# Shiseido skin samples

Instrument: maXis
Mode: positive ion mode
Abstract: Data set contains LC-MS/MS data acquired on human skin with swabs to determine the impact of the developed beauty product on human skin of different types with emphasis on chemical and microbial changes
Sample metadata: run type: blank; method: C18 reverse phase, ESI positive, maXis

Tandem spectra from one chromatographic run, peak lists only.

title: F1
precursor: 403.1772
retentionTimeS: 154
• 401.203 <13%>
• 359.048 <11%>
• 344.171 <15%>
• 343.116 <34%>
• 319.192 <12%>
• 310.938 <18%>
• 302.073 <15%>
• 301.136 <11%>
• 301.071 <100%>
• 291.144 <16%>
• 291.084 <12%>
• 281.022 <16%>
• 269.154 <18%>
• 250.986 <14%>
• 232.975 <16%>
• 230.919 <15%>
• 221.927 <14%>
• 221.094 <15%>
• 218.980 <15%>
• 216.981 <26%>
• 180.957 <18%>
• 173.089 <12%>
//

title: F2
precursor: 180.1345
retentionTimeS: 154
• 180.137 <48%>
• 163.135 <26%>
• 163.026 <36%>
• 162.016 <50%>
• 161.013 <80%>
• 160.989 <35%>
• 153.130 <36%>
• 152.988 <38%>
• 148.066 <78%>
• 145.016 <93%>
• 143.021 <34%>
• 139.150 <24%>
• 139.054 <53%>
• 138.994 <33%>
• 138.965 <39%>
• 138.030 <42%>
• 129.976 <32%>
• 121.124 <73%>
• 115.006 <44%>
• 102.974 <19%>
• 97.008 <100%>
• 84.961 <49%>
//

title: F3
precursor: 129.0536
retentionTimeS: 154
• 129.051 <100%>
• 87.045 <24%>
//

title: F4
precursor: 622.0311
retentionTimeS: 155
• 622.031 <100%>
• 619.863 <5%>
• 618.903 <5%>
• 613.307 <7%>
• 601.089 <5%>
• 574.778 <6%>
• 572.638 <7%>
• 545.963 <6%>
• 540.012 <18%>
• 498.995 <5%>
• 475.984 <8%>
• 455.992 <4%>
• 433.832 <9%>
• 369.133 <4%>
• 368.892 <5%>
• 365.799 <6%>
• 342.976 <7%>
• 296.099 <6%>
• 288.933 <5%>
• 267.939 <5%>
• 266.923 <5%>
• 200.026 <4%>
//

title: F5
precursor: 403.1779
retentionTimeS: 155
• 378.998 <9%>
• 374.965 <8%>
• 351.110 <9%>
• 344.118 <9%>
• 343.121 <21%>
• 332.020 <8%>
• 302.073 <24%>
• 301.073 <100%>
• 246.968 <9%>
• 232.977 <8%>
• 223.916 <10%>
• 217.975 <8%>
• 216.981 <15%>
• 214.959 <12%>
• 210.173 <8%>
• 201.130 <8%>
• 198.966 <14%>
• 191.058 <9%>
• 190.004 <7%>
• 180.958 <11%>
• 136.047 <9%>
• 132.100 <11%>
//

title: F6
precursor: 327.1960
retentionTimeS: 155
• 307.207 <11%>
• 285.150 <22%>
• 285.117 <15%>
• 284.093 <15%>
• 283.145 <21%>
• 283.085 <15%>
• 280.993 <11%>
• 280.908 <12%>
• 277.132 <10%>
• 267.067 <11%>
• 265.079 <11%>
• 261.106 <24%>
• 244.103 <23%>
• 243.101 <100%>
• 241.102 <32%>
• 225.096 <9%>
• 215.173 <12%>
• 175.002 <32%>
• 173.009 <9%>
• 156.995 <20%>
• 117.090 <11%>
• 99.044 <12%>
//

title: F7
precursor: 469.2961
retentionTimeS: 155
• 442.238 <20%>
• 440.514 <19%>
• 427.102 <35%>
• 409.232 <73%>
• 408.112 <17%>
• 386.879 <19%>
• 367.193 <100%>
• 362.171 <21%>
• 285.087 <24%>
• 284.893 <24%>
• 283.096 <51%>
• 279.094 <20%>
• 265.081 <20%>
• 262.915 <22%>
• 255.121 <22%>
• 252.138 <18%>
• 250.090 <22%>
• 215.000 <60%>
• 214.113 <18%>
• 187.104 <21%>
• 178.988 <22%>
• 160.972 <25%>
//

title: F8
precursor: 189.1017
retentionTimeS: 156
• 171.137 <66%>
• 157.073 <93%>
• 153.124 <82%>
• 153.023 <68%>
• 152.988 <72%>
• 135.005 <100%>
• 109.101 <85%>
//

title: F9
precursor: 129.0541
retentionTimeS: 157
• 129.054 <100%>
• 84.080 <16%>
//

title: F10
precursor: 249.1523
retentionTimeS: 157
• 249.150 <53%>
• 221.069 <9%>
• 215.022 <12%>
• 214.920 <14%>
• 209.028 <19%>
• 208.861 <8%>
• 207.112 <18%>
• 181.040 <13%>
• 179.020 <30%>
• 166.983 <16%>
• 165.059 <8%>
• 163.003 <10%>
• 161.008 <27%>
• 155.077 <23%>
• 153.920 <23%>
• 152.028 <16%>
• 136.073 <100%>
• 130.012 <14%>
• 97.011 <21%>
• 91.055 <17%>
• 84.954 <13%>
//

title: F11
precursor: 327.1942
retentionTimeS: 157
• 325.275 <17%>
• 325.030 <13%>
• 307.180 <16%>
• 286.178 <14%>
• 285.153 <17%>
• 283.150 <23%>
• 283.098 <12%>
• 267.229 <12%>
• 266.080 <10%>
• 265.240 <13%>
• 261.109 <25%>
• 245.083 <11%>
• 244.096 <14%>
• 243.101 <100%>
• 242.105 <22%>
• 241.107 <43%>
• 229.061 <12%>
• 213.169 <14%>
• 209.103 <15%>
• 205.004 <9%>
• 195.118 <10%>
• 175.134 <13%>
//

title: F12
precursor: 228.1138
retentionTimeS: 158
• 211.117 <15%>
• 209.156 <11%>
• 206.011 <19%>
• 202.038 <11%>
• 191.107 <16%>
• 185.145 <11%>
• 183.137 <23%>
• 181.157 <12%>
• 178.081 <19%>
• 165.062 <22%>
• 163.028 <12%>
• 153.097 <15%>
• 114.090 <100%>
• 95.051 <18%>
//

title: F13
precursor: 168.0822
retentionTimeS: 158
• 157.070 <25%>
• 152.975 <6%>
• 151.113 <20%>
• 151.077 <27%>
• 151.030 <79%>
• 135.021 <30%>
• 134.980 <26%>
• 133.017 <56%>
• 132.008 <39%>
• 127.070 <13%>
• 125.053 <29%>
• 117.057 <48%>
• 116.055 <50%>
• 115.006 <45%>
• 114.043 <31%>
• 109.064 <21%>
• 106.048 <45%>
• 105.038 <100%>
• 97.033 <21%>
• 96.033 <95%>
• 89.056 <9%>
• 87.025 <35%>
//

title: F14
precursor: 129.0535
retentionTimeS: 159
• 129.053 <100%>
• 128.042 <32%>
//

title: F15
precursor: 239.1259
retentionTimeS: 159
• 239.124 <100%>
• 237.221 <16%>
• 237.083 <14%>
• 221.135 <20%>
• 221.101 <15%>
• 217.073 <22%>
• 200.102 <64%>
• 193.130 <15%>
• 180.140 <23%>
• 179.102 <29%>
• 179.024 <14%>
• 173.079 <6%>
• 163.113 <15%>
• 158.051 <17%>
• 158.022 <18%>
• 157.013 <13%>
• 155.109 <17%>
• 154.047 <11%>
• 149.046 <15%>
• 147.051 <30%>
• 126.126 <5%>
//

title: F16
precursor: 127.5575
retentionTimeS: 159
• 111.045 <58%>
• 108.985 <58%>
• 96.036 <100%>
//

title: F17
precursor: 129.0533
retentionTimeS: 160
• 129.052 <100%>
• 115.011 <7%>
• 111.027 <12%>
• 99.034 <18%>
• 85.065 <10%>
//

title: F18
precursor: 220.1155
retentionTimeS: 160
• 203.166 <14%>
• 200.993 <14%>
• 200.103 <19%>
• 179.023 <100%>
• 176.981 <22%>
• 171.018 <17%>
• 161.005 <13%>
• 159.099 <25%>
• 158.975 <41%>
• 158.033 <20%>
• 154.965 <22%>
• 153.093 <15%>
• 149.046 <17%>
• 142.999 <15%>
• 141.127 <19%>
• 131.037 <13%>
• 126.971 <14%>
• 118.041 <21%>
• 114.975 <14%>
• 108.034 <17%>
• 107.087 <17%>
• 102.970 <15%>
//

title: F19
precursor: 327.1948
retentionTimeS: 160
• 325.186 <10%>
• 285.146 <25%>
• 284.093 <13%>
• 283.165 <10%>
• 283.088 <19%>
• 267.244 <12%>
• 265.076 <38%>
• 263.093 <16%>
• 261.109 <20%>
• 253.050 <11%>
• 251.093 <11%>
• 243.100 <100%>
• 242.110 <25%>
• 241.110 <38%>
• 229.027 <15%>
• 226.091 <12%>
• 225.095 <12%>
• 223.076 <10%>
• 204.994 <10%>
• 173.003 <17%>
• 136.073 <9%>
• 132.102 <11%>
//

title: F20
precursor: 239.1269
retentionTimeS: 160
• 239.130 <100%>
• 223.168 <14%>
• 223.098 <29%>
• 221.147 <16%>
• 221.071 <11%>
• 208.801 <10%>
• 200.098 <65%>
• 194.926 <15%>
• 191.090 <13%>
• 183.138 <15%>
• 179.110 <15%>
• 170.104 <12%>
• 169.001 <14%>
• 168.198 <25%>
• 161.046 <23%>
• 157.040 <22%>
• 151.071 <12%>
• 139.044 <21%>
• 136.075 <15%>
• 135.120 <14%>
• 123.114 <12%>
• 99.082 <19%>
//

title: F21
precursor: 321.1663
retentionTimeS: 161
• 289.092 <61%>
• 285.963 <53%>
• 281.091 <62%>
• 263.196 <59%>
• 263.079 <94%>
• 262.140 <64%>
• 261.156 <54%>
• 260.076 <57%>
• 257.162 <55%>
• 225.020 <69%>
• 214.008 <64%>
• 209.111 <75%>
• 209.080 <47%>
• 191.022 <63%>
• 179.110 <47%>
• 176.980 <100%>
• 165.090 <58%>
• 151.095 <48%>
• 135.117 <59%>
• 133.090 <52%>
• 107.082 <53%>
• 99.042 <50%>
//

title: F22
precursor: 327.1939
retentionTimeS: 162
• 325.266 <15%>
• 325.204 <14%>
• 309.165 <18%>
• 293.209 <21%>
• 286.155 <19%>
• 285.142 <16%>
• 283.151 <25%>
• 269.157 <15%>
• 268.234 <17%>
• 265.088 <20%>
• 261.109 <49%>
• 245.099 <28%>
• 244.102 <13%>
• 243.102 <100%>
• 242.114 <12%>
• 241.102 <24%>
• 230.119 <13%>
• 223.090 <19%>
• 214.089 <15%>
• 174.048 <18%>
• 153.088 <12%>
• 124.033 <13%>
//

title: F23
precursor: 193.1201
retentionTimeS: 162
• 193.119 <100%>
• 176.989 <25%>
• 175.064 <17%>
• 174.986 <16%>
• 172.994 <19%>
• 166.130 <27%>
• 157.116 <11%>
• 150.024 <35%>
• 148.990 <17%>
• 135.096 <17%>
• 133.017 <39%>
• 114.983 <25%>
• 90.947 <13%>
//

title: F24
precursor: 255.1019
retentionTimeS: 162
• 255.103 <100%>
• 253.106 <12%>
• 237.231 <10%>
• 237.182 <24%>
• 237.137 <9%>
• 237.078 <12%>
• 232.042 <5%>
• 219.181 <16%>
• 219.069 <11%>
• 213.035 <12%>
• 204.175 <11%>
• 203.901 <4%>
• 203.061 <12%>
• 201.076 <18%>
• 198.124 <12%>
• 182.058 <17%>
• 157.081 <14%>
• 139.016 <13%>
//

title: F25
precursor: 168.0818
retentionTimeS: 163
• 157.092 <18%>
• 157.071 <20%>
• 151.098 <47%>
• 151.029 <34%>
• 150.097 <9%>
• 150.018 <60%>
• 148.991 <26%>
• 148.962 <38%>
• 133.017 <41%>
• 127.050 <65%>
• 125.051 <69%>
• 116.046 <68%>
• 115.009 <89%>
• 105.037 <64%>
• 99.005 <27%>
• 96.034 <100%>
• 84.960 <51%>
• 83.088 <56%>
• 77.017 <49%>
//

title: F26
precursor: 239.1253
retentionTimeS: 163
• 239.127 <82%>
• 216.976 <44%>
• 210.110 <38%>
• 209.115 <21%>
• 208.094 <26%>
• 200.096 <100%>
• 197.116 <5%>
• 196.099 <30%>
• 192.082 <32%>
• 191.099 <22%>
• 189.101 <46%>
• 178.980 <16%>
• 173.084 <37%>
• 169.071 <24%>
• 149.157 <38%>
• 145.105 <21%>
//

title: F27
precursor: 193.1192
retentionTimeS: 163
• 193.120 <100%>
• 175.964 <8%>
• 175.066 <33%>
• 171.052 <54%>
• 168.036 <32%>
• 164.994 <16%>
• 157.055 <21%>
• 156.178 <25%>
• 153.039 <31%>
• 151.025 <44%>
• 136.073 <28%>
• 135.040 <23%>
• 131.056 <39%>
• 115.008 <51%>
• 103.075 <20%>
• 91.056 <26%>
//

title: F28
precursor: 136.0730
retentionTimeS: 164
• 136.074 <100%>
• 119.084 <4%>
• 118.917 <5%>
• 114.041 <15%>
• 101.097 <9%>
• 93.070 <11%>
//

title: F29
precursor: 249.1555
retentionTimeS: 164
• 226.968 <30%>
• 223.085 <25%>
• 218.091 <42%>
• 212.915 <36%>
• 209.056 <27%>
• 209.032 <44%>
• 207.108 <78%>
• 198.120 <35%>
• 197.116 <35%>
• 190.123 <27%>
• 186.069 <33%>
• 181.038 <37%>
• 165.051 <24%>
• 161.991 <22%>
• 161.129 <39%>
• 154.084 <66%>
• 151.112 <25%>
• 141.127 <30%>
• 136.073 <100%>
• 135.055 <30%>
• 95.083 <39%>
• 88.954 <25%>
//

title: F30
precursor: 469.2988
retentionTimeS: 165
• 434.197 <13%>
• 410.254 <21%>
• 409.237 <50%>
• 387.847 <19%>
• 385.208 <35%>
• 384.669 <13%>
• 380.666 <12%>
• 368.197 <49%>
• 367.195 <73%>
• 349.984 <16%>
• 309.263 <14%>
• 301.128 <16%>
• 301.090 <19%>
• 299.098 <16%>
• 284.104 <21%>
• 283.100 <100%>
• 263.110 <12%>
• 215.000 <22%>
• 201.080 <12%>
• 196.995 <12%>
• 164.975 <12%>
• 162.988 <13%>
//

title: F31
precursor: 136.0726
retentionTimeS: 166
• 136.076 <100%>
• 116.963 <5%>
• 111.049 <6%>
• 105.071 <9%>
• 103.075 <8%>
• 93.037 <11%>
//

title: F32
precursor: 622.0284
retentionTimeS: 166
• 622.028 <100%>
• 611.259 <8%>
• 563.104 <6%>
• 540.001 <6%>
• 517.252 <6%>
• 511.281 <9%>
• 493.999 <8%>
• 475.990 <12%>
• 411.973 <6%>
• 393.985 <7%>
• 368.178 <6%>
• 353.956 <9%>
• 353.846 <6%>
• 311.034 <6%>
• 294.024 <7%>
• 289.946 <9%>
• 287.943 <6%>
• 247.938 <12%>
• 246.915 <7%>
• 244.930 <7%>
• 200.144 <8%>
• 174.139 <7%>
//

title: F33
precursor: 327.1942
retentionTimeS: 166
• 325.209 <11%>
• 325.142 <9%>
• 307.185 <13%>
• 294.216 <10%>
• 285.143 <34%>
• 284.152 <10%>
• 283.149 <16%>
• 269.071 <9%>
• 267.071 <10%>
• 265.081 <11%>
• 261.114 <28%>
• 243.101 <100%>
• 242.113 <9%>
• 241.106 <19%>
• 230.012 <11%>
• 227.010 <11%>
• 183.083 <9%>
• 174.997 <14%>
• 173.003 <10%>
• 171.004 <11%>
• 152.989 <10%>
• 136.986 <13%>
//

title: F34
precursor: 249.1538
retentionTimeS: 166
• 249.150 <68%>
• 231.082 <16%>
• 225.030 <25%>
• 209.153 <16%>
• 209.086 <16%>
• 209.033 <23%>
• 207.108 <18%>
• 206.036 <28%>
• 187.071 <23%>
• 181.038 <22%>
• 173.095 <18%>
• 171.082 <19%>
• 169.034 <20%>
• 168.060 <17%>
• 163.026 <16%>
• 154.089 <31%>
• 143.008 <26%>
• 136.075 <100%>
• 135.122 <16%>
• 114.100 <18%>
• 99.078 <19%>
• 97.064 <18%>
//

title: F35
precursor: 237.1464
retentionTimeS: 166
• 237.145 <100%>
• 219.129 <21%>
• 219.102 <22%>
• 218.127 <23%>
• 203.139 <41%>
• 203.108 <23%>
• 201.118 <17%>
• 197.968 <21%>
• 195.105 <20%>
• 195.000 <28%>
• 194.034 <25%>
• 189.022 <27%>
• 179.100 <31%>
• 177.048 <18%>
• 176.999 <21%>
• 151.080 <22%>
• 137.055 <32%>
• 117.093 <23%>
• 116.032 <35%>
• 114.093 <18%>
• 113.060 <33%>
• 97.005 <34%>
//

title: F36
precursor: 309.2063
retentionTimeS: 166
• 307.185 <100%>
• 289.203 <23%>
• 284.087 <32%>
• 283.090 <48%>
• 273.195 <24%>
• 267.074 <22%>
• 266.079 <48%>
• 265.079 <42%>
• 255.156 <22%>
• 249.149 <21%>
• 249.113 <32%>
• 247.129 <28%>
• 235.019 <22%>
• 230.060 <25%>
• 219.075 <21%>
• 195.192 <22%>
• 181.123 <25%>
• 180.074 <26%>
• 173.105 <24%>
• 161.062 <21%>
• 136.072 <23%>
• 135.079 <24%>
//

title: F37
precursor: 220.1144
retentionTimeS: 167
• 220.114 <13%>
• 209.033 <14%>
• 203.058 <18%>
• 199.099 <20%>
• 198.091 <13%>
• 190.096 <17%>
• 179.023 <100%>
• 177.059 <18%>
• 176.979 <14%>
• 170.095 <15%>
• 161.013 <79%>
• 152.066 <15%>
• 148.064 <19%>
• 143.000 <28%>
• 141.090 <13%>
• 137.097 <21%>
• 137.040 <14%>
• 136.954 <13%>
• 130.052 <19%>
• 118.943 <17%>
• 108.041 <13%>
• 81.070 <17%>
//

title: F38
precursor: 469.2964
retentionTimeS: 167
• 467.225 <56%>
• 427.240 <19%>
• 423.049 <20%>
• 409.238 <69%>
• 402.455 <21%>
• 385.207 <42%>
• 368.189 <35%>
• 367.187 <100%>
• 323.140 <18%>
• 284.105 <20%>
• 283.094 <87%>
• 282.260 <25%>
• 273.831 <20%>
• 265.084 <35%>
• 231.092 <18%>
• 215.996 <25%>
• 214.994 <46%>
• 197.108 <21%>
• 196.985 <25%>
• 183.103 <23%>
• 183.031 <23%>
• 162.985 <38%>
//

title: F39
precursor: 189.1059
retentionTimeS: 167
• 186.991 <68%>
• 172.140 <41%>
• 172.100 <24%>
• 171.137 <42%>
• 170.998 <37%>
• 170.979 <10%>
• 170.159 <33%>
• 167.056 <14%>
• 157.073 <100%>
• 153.128 <29%>
• 149.071 <68%>
• 148.065 <41%>
• 139.064 <43%>
• 133.963 <48%>
• 133.019 <28%>
• 132.098 <28%>
• 123.026 <67%>
• 119.051 <41%>
• 116.966 <90%>
• 86.992 <34%>
• 84.958 <37%>
//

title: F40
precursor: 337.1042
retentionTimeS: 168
• 337.108 <100%>
• 335.222 <29%>
• 296.021 <34%>
• 295.146 <36%>
• 295.008 <61%>
• 294.149 <16%>
• 276.999 <20%>
• 265.142 <16%>
• 252.961 <27%>
• 249.097 <15%>
• 240.983 <17%>
• 235.157 <22%>
• 235.080 <33%>
• 234.952 <98%>
• 223.149 <25%>
• 219.064 <24%>
• 209.070 <16%>
• 205.047 <16%>
• 198.940 <26%>
• 195.084 <22%>
• 175.063 <28%>
• 160.998 <18%>
//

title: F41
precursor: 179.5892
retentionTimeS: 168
• 163.048 <9%>
• 161.010 <100%>
• 154.962 <7%>
• 151.100 <10%>
• 139.064 <16%>
• 139.051 <11%>
• 139.031 <4%>
• 107.071 <16%>
• 102.969 <13%>
• 97.017 <9%>
• 96.999 <7%>
• 96.013 <12%>
• 84.959 <10%>
• 78.998 <12%>
• 75.031 <17%>
//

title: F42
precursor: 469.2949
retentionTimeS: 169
• 467.228 <17%>
• 427.251 <34%>
• 410.239 <15%>
• 409.232 <34%>
• 399.270 <9%>
• 385.204 <19%>
• 369.178 <24%>
• 367.190 <100%>
• 366.175 <12%>
• 304.909 <12%>
• 302.175 <13%>
• 299.090 <12%>
• 292.084 <11%>
• 284.108 <11%>
• 283.094 <35%>
• 279.976 <11%>
• 265.083 <22%>
• 255.135 <10%>
• 230.055 <10%>
• 218.055 <10%>
• 214.995 <14%>
• 214.931 <9%>
//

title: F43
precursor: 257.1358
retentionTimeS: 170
• 257.134 <100%>
• 255.096 <9%>
• 241.138 <16%>
• 239.161 <12%>
• 239.075 <20%>
• 232.072 <14%>
• 221.150 <8%>
• 217.116 <24%>
• 217.028 <20%>
• 217.010 <13%>
• 215.064 <19%>
• 213.127 <14%>
• 201.163 <24%>
• 197.109 <25%>
• 188.057 <15%>
• 182.189 <13%>
• 178.065 <15%>
• 174.984 <28%>
• 163.026 <12%>
• 149.097 <15%>
• 130.157 <18%>
• 95.050 <18%>
//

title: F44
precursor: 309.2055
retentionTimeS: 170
• 307.180 <100%>
• 291.193 <29%>
• 291.116 <37%>
• 283.086 <51%>
• 273.234 <44%>
• 267.108 <33%>
• 267.042 <31%>
• 265.079 <90%>
• 255.072 <23%>
• 251.130 <28%>
• 248.064 <35%>
• 241.114 <25%>
• 240.108 <42%>
• 226.001 <33%>
• 225.186 <34%>
• 195.131 <32%>
• 195.101 <31%>
• 195.067 <42%>
• 169.085 <28%>
• 153.002 <24%>
• 144.967 <26%>
• 117.094 <30%>
//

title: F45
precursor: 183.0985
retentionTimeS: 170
• 183.101 <100%>
• 181.103 <15%>
• 167.058 <11%>
• 163.146 <14%>
• 155.146 <5%>
• 151.076 <8%>
• 149.129 <14%>
• 147.113 <11%>
• 142.002 <4%>
• 141.961 <19%>
• 141.091 <16%>
• 139.052 <17%>
• 137.102 <16%>
• 125.068 <14%>
• 123.116 <24%>
• 120.982 <16%>
• 103.080 <21%>
• 99.005 <37%>
• 95.049 <6%>
//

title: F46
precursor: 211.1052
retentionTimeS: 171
• 205.003 <93%>
• 185.038 <57%>
• 168.980 <72%>
• 168.044 <54%>
• 167.987 <98%>
• 158.067 <95%>
• 151.054 <70%>
• 149.980 <61%>
• 134.980 <86%>
• 128.049 <59%>
• 126.997 <53%>
• 125.006 <83%>
• 116.039 <100%>
• 111.041 <93%>
• 105.035 <96%>
//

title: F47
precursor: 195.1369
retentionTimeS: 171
• 179.090 <100%>
• 176.982 <30%>
• 171.048 <26%>
• 158.982 <16%>
• 152.076 <33%>
• 145.077 <49%>
• 137.100 <42%>
• 136.070 <88%>
• 133.087 <35%>
• 105.082 <35%>
• 89.060 <55%>
//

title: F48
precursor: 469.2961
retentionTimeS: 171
• 441.146 <14%>
• 429.167 <15%>
• 427.256 <23%>
• 410.239 <16%>
• 409.244 <88%>
• 409.181 <23%>
• 388.088 <21%>
• 386.197 <25%>
• 385.202 <43%>
• 370.419 <22%>
• 370.176 <14%>
• 369.184 <23%>
• 368.194 <21%>
• 367.186 <100%>
• 349.183 <13%>
• 300.092 <31%>
• 285.097 <14%>
• 283.096 <63%>
• 277.124 <13%>
• 272.152 <14%>
• 228.236 <15%>
• 214.999 <21%>
//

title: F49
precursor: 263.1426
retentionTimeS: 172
• 247.152 <12%>
• 246.141 <13%>
• 236.099 <10%>
• 221.068 <16%>
• 220.105 <14%>
• 203.035 <13%>
• 200.092 <30%>
• 191.093 <36%>
• 181.039 <86%>
• 180.027 <24%>
• 179.102 <14%>
• 179.023 <100%>
• 174.080 <13%>
• 163.029 <35%>
• 162.019 <16%>
• 161.014 <75%>
• 149.045 <23%>
• 143.002 <19%>
• 140.043 <17%>
• 120.978 <12%>
• 101.071 <13%>
• 84.958 <22%>
//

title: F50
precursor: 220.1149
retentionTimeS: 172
• 200.098 <26%>
• 197.016 <31%>
• 191.942 <23%>
• 191.067 <31%>
• 186.996 <23%>
• 181.042 <20%>
• 179.110 <21%>
• 179.060 <37%>
• 179.020 <100%>
• 176.982 <27%>
• 172.118 <19%>
• 168.022 <23%>
• 161.015 <23%>
• 157.074 <28%>
• 154.964 <28%>
• 148.065 <41%>
• 141.126 <20%>
• 138.958 <27%>
• 137.051 <28%>
• 136.952 <40%>
• 125.097 <20%>
• 84.953 <18%>
//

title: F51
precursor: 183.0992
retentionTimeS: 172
• 183.097 <100%>
• 165.081 <28%>
• 163.092 <5%>
• 163.027 <19%>
• 141.053 <23%>
• 117.014 <48%>
• 106.078 <31%>
• 99.004 <46%>
//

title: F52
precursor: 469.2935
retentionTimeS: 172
• 467.201 <10%>
• 466.790 <11%>
• 428.245 <13%>
• 427.250 <9%>
• 426.175 <9%>
• 411.238 <19%>
• 410.234 <24%>
• 409.235 <54%>
• 408.222 <10%>
• 385.205 <21%>
• 368.196 <13%>
• 367.195 <100%>
• 295.149 <11%>
• 285.102 <15%>
• 283.098 <74%>
• 281.084 <16%>
• 281.010 <8%>
• 266.084 <14%>
• 240.896 <11%>
• 230.992 <13%>
• 214.997 <41%>
• 178.980 <11%>
//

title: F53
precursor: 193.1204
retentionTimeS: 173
• 193.120 <100%>
• 179.021 <20%>
• 175.067 <23%>
• 169.043 <29%>
• 160.094 <27%>
• 153.044 <18%>
• 151.069 <29%>
• 149.016 <24%>
• 146.994 <24%>
• 142.065 <16%>
• 136.071 <27%>
• 131.004 <20%>
• 128.051 <28%>
• 112.010 <24%>
• 101.096 <14%>
• 81.036 <24%>
//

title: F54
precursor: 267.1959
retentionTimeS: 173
• 267.199 <100%>
• 257.084 <38%>
• 251.196 <33%>
• 249.148 <78%>
• 245.071 <38%>
• 243.099 <31%>
• 232.094 <33%>
• 224.087 <41%>
• 207.142 <30%>
• 181.122 <30%>
• 181.039 <81%>
• 173.133 <31%>
• 167.106 <34%>
• 164.029 <30%>
• 153.105 <50%>
• 153.061 <39%>
• 151.121 <49%>
• 151.080 <54%>
• 115.075 <34%>
• 108.999 <42%>
• 95.086 <41%>
• 84.964 <41%>
//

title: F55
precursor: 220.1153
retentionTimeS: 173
• 209.108 <10%>
• 203.130 <7%>
• 202.068 <7%>
• 201.056 <8%>
• 197.011 <23%>
• 180.016 <7%>
• 179.022 <100%>
• 178.997 <8%>
• 176.988 <10%>
• 168.085 <12%>
• 167.111 <7%>
• 161.096 <11%>
• 161.012 <45%>
• 157.075 <8%>
• 143.110 <7%>
• 143.006 <12%>
• 120.983 <17%>
• 118.940 <18%>
• 110.037 <13%>
• 97.101 <10%>
• 89.010 <13%>
• 84.959 <12%>
//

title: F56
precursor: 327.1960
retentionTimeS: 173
• 325.208 <9%>
• 325.161 <18%>
• 309.208 <9%>
• 307.181 <10%>
• 286.145 <9%>
• 285.180 <14%>
• 285.155 <16%>
• 285.108 <11%>
• 269.131 <9%>
• 265.079 <25%>
• 261.114 <20%>
• 260.057 <13%>
• 259.307 <10%>
• 244.108 <16%>
• 243.100 <100%>
• 241.109 <36%>
• 193.015 <16%>
• 173.053 <10%>
• 172.117 <11%>
• 163.078 <9%>
• 114.088 <10%>
• 107.056 <9%>
//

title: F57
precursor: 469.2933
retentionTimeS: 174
• 467.441 <8%>
• 430.310 <7%>
• 427.246 <33%>
• 411.238 <10%>
• 410.240 <17%>
• 409.248 <29%>
• 385.207 <15%>
• 368.197 <13%>
• 367.193 <100%>
• 333.105 <6%>
• 326.995 <6%>
• 299.896 <7%>
• 299.091 <20%>
• 284.103 <7%>
• 283.100 <34%>
• 266.010 <7%>
• 265.090 <17%>
• 265.038 <6%>
• 230.994 <12%>
• 215.999 <7%>
• 215.002 <22%>
• 162.983 <15%>
//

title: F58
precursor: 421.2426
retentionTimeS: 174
• 421.238 <100%>
• 419.169 <23%>
• 367.191 <29%>
• 361.053 <28%>
• 360.033 <24%>
• 333.906 <27%>
• 322.002 <21%>
• 320.093 <23%>
• 308.165 <20%>
• 307.190 <22%>
• 307.148 <28%>
• 294.965 <27%>
• 265.183 <23%>
• 257.107 <28%>
• 251.123 <23%>
• 233.021 <26%>
• 224.125 <28%>
• 223.165 <25%>
• 191.080 <27%>
• 132.104 <25%>
• 121.100 <21%>
• 107.046 <20%>
//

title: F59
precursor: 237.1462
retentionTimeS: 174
• 237.148 <100%>
• 222.072 <11%>
• 219.119 <11%>
• 219.095 <12%>
• 203.116 <11%>
• 197.097 <8%>
• 197.014 <9%>
• 196.094 <9%>
• 195.998 <7%>
• 195.095 <7%>
• 193.079 <8%>
• 192.094 <8%>
• 179.134 <11%>
• 179.025 <9%>
• 177.095 <8%>
• 176.077 <7%>
• 173.062 <8%>
• 172.118 <13%>
• 155.000 <8%>
• 153.001 <10%>
• 137.095 <6%>
• 129.074 <10%>
//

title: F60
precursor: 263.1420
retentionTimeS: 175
• 255.094 <16%>
• 245.267 <15%>
• 245.037 <13%>
• 237.083 <13%>
• 223.088 <16%>
• 221.068 <32%>
• 203.056 <15%>
• 202.098 <17%>
• 200.123 <13%>
• 198.045 <12%>
• 196.989 <12%>
• 196.925 <13%>
• 191.146 <18%>
• 191.091 <19%>
• 186.995 <14%>
• 181.039 <100%>
• 180.024 <24%>
• 179.022 <91%>
• 163.025 <22%>
• 162.004 <16%>
• 161.011 <48%>
• 145.027 <13%>
//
